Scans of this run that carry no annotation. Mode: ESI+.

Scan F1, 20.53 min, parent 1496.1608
         质荷比         相对强度
    734.6234          600
    735.6429          900
    736.6450          471
    748.6259           89
    749.6740          129
    750.6278           77
    760.6255          569
    761.6394         1000
    762.6345          551
    774.6947           67
    775.6553          151
    776.6581           63
    918.6965           63
    919.7889           39
    943.8618           35
    944.6821           55
    945.7307           47
   1436.9463          124

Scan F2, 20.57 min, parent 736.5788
         质荷比         相对强度
    184.0744         1000
    185.0780          258
    186.0788          109

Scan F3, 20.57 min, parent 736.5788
         质荷比         相对强度
    184.0129         1000
    185.0274          318
    186.0425          140

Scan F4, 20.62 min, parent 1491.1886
         质荷比         相对强度
    730.7047           65
    731.6379          484
    760.5751          769
    774.6417           83
    943.5845         1000

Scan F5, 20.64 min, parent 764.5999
         质荷比         相对强度
    184.0745         1000
    185.0781          475
    186.0789          478
    187.0824          106

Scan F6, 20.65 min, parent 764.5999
         质荷比         相对强度
    184.0226         1000
    185.0229          501
    186.0037          506
    187.0040          123

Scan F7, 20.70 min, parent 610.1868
         质荷比         相对强度
     91.0579          105
    149.0457          221
    167.0564           99
    221.0855          285
    225.0441           40
    239.0963          264
    267.0005           42
    281.0526          126
    285.0113          458
    299.0633          322
    344.9782           76
    355.0718         1000
    400.9866          129
    415.0388          100
    418.9972          120

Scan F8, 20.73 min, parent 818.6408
         质荷比         相对强度
    633.6561          230
    677.6432          130
    759.9074          125
    760.5947         1000

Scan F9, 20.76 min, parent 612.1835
         质荷比         相对强度
     91.0578          170
    149.0457          313
    150.0455           45
    151.0424           51
    167.0562          150
    169.0530           34
    221.0854          283
    222.0857           84
    223.0823          135
    225.0439           49
    239.0961          307
    240.0973           89
    241.0935          134
    281.0529           98
    282.0528           49
    283.0504           95
    285.0111          340
    286.0114          172
    287.0088          293
    299.0632          286
    300.0639          129
    301.0609          207
    344.9787           48
    346.9758           83
    355.0717          591
    356.0723          360
    357.0696         1000
    400.9854           48
    401.9857           37
    402.9847          163
    415.0386           45
    416.0374           34
    417.0375          141
    418.9973           69
    419.9974           44
    420.9951          168

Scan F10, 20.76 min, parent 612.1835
         质荷比         相对强度
    221.1303           50
    281.0426           59
    283.0390           55
    355.0582          572
    356.0833          433
    357.0443         1000
    357.6600           45
    371.0886           57
    373.0861           68
    579.0633           76

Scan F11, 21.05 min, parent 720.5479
         质荷比         相对强度
    577.4917          107
    578.5790          170
    579.4921         1000

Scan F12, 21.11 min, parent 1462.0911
         质荷比         相对强度
    577.5466          456
    603.6161          348
    700.8951           34
    717.4240          130
    718.3032          296
    744.5492         1000
    836.6787           85

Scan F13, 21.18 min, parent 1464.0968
         质荷比         相对强度
    584.3231          222
    603.5983          717
    604.5703         1000
    718.1974           80
    743.7772          199
    745.6743          286
    760.5991          315
    761.7377           93

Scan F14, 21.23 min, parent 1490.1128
         质荷比         相对强度
    603.5443           97
    604.6394         1000
    605.6488           63
    744.6202          205
    745.4321          250
    746.7463          155
    768.5360           35
    913.2064          122
   1431.2175           65

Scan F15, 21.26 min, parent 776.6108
         质荷比         相对强度
    184.0352         1000
    185.0160          231
    186.0152          104
    390.3081           36

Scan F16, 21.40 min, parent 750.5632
         质荷比         相对强度
    184.0743         1000
    185.0780          258
    186.0788          108

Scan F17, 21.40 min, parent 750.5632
         质荷比         相对强度
    184.0174         1000
    185.0362          316
    186.1347          147
    359.3071           44
    364.3549           67
    387.2819           52
    390.2870           41
    392.3660           69
    603.6193           51
    609.5688           46
    625.6857           33
    626.5369          193
    663.4842          135
    706.5790           75
    707.5352          284
    732.1415           35
    750.5688           88

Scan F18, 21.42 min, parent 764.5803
         质荷比         相对强度
    378.2559         1000
    387.2686          599
    404.2487          113
    623.6013           33
    746.4913          156

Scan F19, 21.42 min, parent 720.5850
         质荷比         相对强度
    184.0568         1000
    185.0644          241
    186.0539          113
    479.3743           48
    480.4262           47

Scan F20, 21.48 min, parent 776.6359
         质荷比         相对强度
    184.0587         1000
    185.0423          283
    186.0671           78
    385.2991          103
    392.2830          213
    652.5626           43
    733.4932           84
    776.6421          110

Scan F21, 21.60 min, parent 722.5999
         质荷比         相对强度
    184.0744         1000
    185.0780          262
    186.0787          116

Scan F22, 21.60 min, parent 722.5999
         质荷比         相对强度
    184.0483         1000
    185.0678          319
    186.0493          109

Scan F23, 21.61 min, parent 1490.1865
         质荷比         相对强度
    720.6001          393
    734.6805           37
    744.6157          849
    745.6714         1000
    746.6597          845
    758.6841          137
    759.6638          115
    760.6218          121
    770.0790           74
    770.6935          250
    784.6340           73
    927.7295           80
    928.7292           66
    929.8014           77
    953.6848           31
   1431.1935           65

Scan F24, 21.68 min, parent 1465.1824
         质荷比         相对强度
    720.6389          949
    721.6643          161
    722.6584           59
    734.6583          135
    744.5912           62
    745.7921          166
    746.6492         1000
    759.7664           37
    760.7007          153
    903.7070           92
    929.0027           31
    929.7477           78
   1407.0632           84

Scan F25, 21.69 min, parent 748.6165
         质荷比         相对强度
    184.0067         1000
    185.0148          251
    186.0141          102
    386.2404           51
    483.2993           31
    607.5852           76
    625.5168           32
    705.4688          511

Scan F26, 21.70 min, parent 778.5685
         质荷比         相对强度
    385.3491          199
    386.3400          389
    387.3484          240
    389.3907          272
    390.3283          598
    392.3529          642
    393.3488         1000
    394.3414          465
    637.6797           41
    735.5349           33
    760.0744           96
    760.6818          368

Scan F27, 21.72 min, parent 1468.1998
         质荷比         相对强度
    720.5651          577
    721.6044          954
    722.6063          392
    734.6322           64
    735.6254          134
    736.5880           70
    746.5729          603
    747.5773         1000
    748.5753          595
    760.6250           94
    761.6421          126
    762.6812           84
    903.7542           38
    904.7097           58
    905.6244           40
    929.6481           51
    930.7006           83
    931.7264           67
   1409.1942          108

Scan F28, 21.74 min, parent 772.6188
         质荷比         相对强度
    184.0412         1000
    185.0554          101
    505.3989           35
    712.5854          114
    713.5845           32

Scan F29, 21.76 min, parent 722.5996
         质荷比         相对强度
    184.0744         1000
    185.0780          266
    186.0788          110

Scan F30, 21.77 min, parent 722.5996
         质荷比         相对强度
    184.0356         1000
    185.0458          321
    186.0280          130
    705.5714           46

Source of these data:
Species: Homo sapiens
Instrument: LTQ Orbitrap Velos
Sample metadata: strain: HEK293T; treatment: viral protein NSP8 plasmid; material: cells; time: 48 h
Data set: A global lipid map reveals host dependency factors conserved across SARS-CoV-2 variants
